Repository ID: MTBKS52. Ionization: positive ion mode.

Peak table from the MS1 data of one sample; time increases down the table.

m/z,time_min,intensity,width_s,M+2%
111.016,3.00,2.2e1,2,-
186.950,3.00,2.0e1,4,-
757.160,3.03,4.6e1,6,-
141.953,3.04,3.2e1,6,-
701.146,3.05,1.6e1,2,-
206.040,3.07,2.9e1,3,-
197.991,3.08,2.3e1,3,-
231.163,3.09,8.2e1,2,-
229.149,3.11,8.1e1,8,-
158.955,3.14,8.1e1,15,-
309.146,3.14,2.0e1,3,-
700.126,3.15,5.6e1,4,-
700.138,3.15,4.8e1,5,-
141.956,3.16,3.3e1,21,-
146.057,3.20,6.9e1,4,-
263.137,3.20,3.5e1,3,-
159.084,3.20,2.4e1,3,-
207.056,3.22,4.6e1,5,-
295.160,3.23,5.9e1,2,-
113.959,3.23,4.4e1,8,-
157.995,3.24,1.6e1,11,-
599.148,3.26,3.5e1,4,-
111.015,3.26,2.3e1,14,-
158.958,3.26,7.4e1,8,-
743.170,3.28,3.4e1,5,-
623.097,3.28,1.7e1,4,-
641.118,3.29,1.9e1,4,-
728.183,3.29,1.8e1,4,-
145.927,3.29,1.4e1,4,-
420.134,3.30,5.3e1,8,-
339.083,3.30,1.6e1,3,-
128.948,3.31,3.9e1,24,-
277.110,3.31,4.8e1,3,-
170.048,3.31,3.1e1,3,-
169.048,3.31,1.6e1,5,-
171.059,3.32,4.6e1,3,-
261.137,3.33,6.8e1,3,-
205.084,3.37,2.2e1,2,-
916.196,3.37,2.5e1,3,-
743.193,3.39,2.7e1,6,-
551.900,3.40,3.0e1,2,-
568.091,3.41,3.6e1,5,-
449.150,3.43,8.3e1,2,-
472.218,3.43,2.4e1,4,-
128.950,3.44,3.3e1,4,-
147.039,3.45,2.7e1,5,-
113.961,3.48,4.8e1,21,-
374.223,3.49,2.0e1,3,-
583.144,3.50,5.5e1,3,-
344.164,3.50,1.7e1,5,-
391.195,3.50,1.5e1,3,-
111.016,3.51,2.5e1,4,-
342.167,3.55,5.3e1,2,-
541.148,3.55,2.6e1,3,-
595.789,3.55,1.9e1,3,-
158.000,3.55,1.5e1,6,-
117.086,3.56,6.8e1,5,-
233.975,3.56,1.7e1,4,-
377.172,3.57,4.1e1,3,-
186.949,3.59,2.7e1,4,-
680.051,3.60,4.6e1,4,-
683.054,3.60,2.0e1,2,-
597.125,3.61,5.6e1,3,-
495.278,3.61,5.2e1,5,-
1164.278,3.61,4.9e1,3,-
1193.236,3.61,2.8e1,3,-
436.161,3.62,7.2e1,13,-
619.091,3.62,2.7e1,4,-
496.292,3.62,2.1e1,4,-
130.962,3.65,4.5e1,35,-
625.101,3.65,1.9e1,4,-
727.175,3.66,7.3e1,7,-
147.042,3.69,5.0e1,3,-
141.957,3.69,2.9e1,4,-
186.956,3.69,2.3e1,10,-
173.127,3.69,1.5e1,3,-
128.948,3.70,3.8e1,16,-
111.016,3.71,2.5e1,14,-
744.172,3.73,2.7e1,3,-
727.185,3.75,6.4e1,8,-
667.826,3.75,4.5e1,4,-
1215.183,3.80,8.0e1,5,-
564.123,3.80,6.5e1,2,-
1163.262,3.80,6.3e1,3,-
619.067,3.80,2.9e1,4,-
1794.275,3.80,2.2e1,3,-
597.134,3.81,6.2e1,5,-
608.591,3.81,4.2e1,6,-
318.191,3.81,2.7e1,3,-
141.952,3.81,2.0e1,8,-
680.050,3.81,6.1e1,6,-
604.117,3.81,3.3e1,4,-
609.083,3.81,2.8e1,4,-
461.098,3.81,2.0e1,4,-
558.231,3.81,1.4e1,4,-
207.055,3.82,4.2e1,5,-
125.055,3.82,1.6e1,2,-
634.042,3.86,8.1e1,3,-
1743.382,3.86,6.7e1,2,-
608.091,3.86,6.5e1,4,-
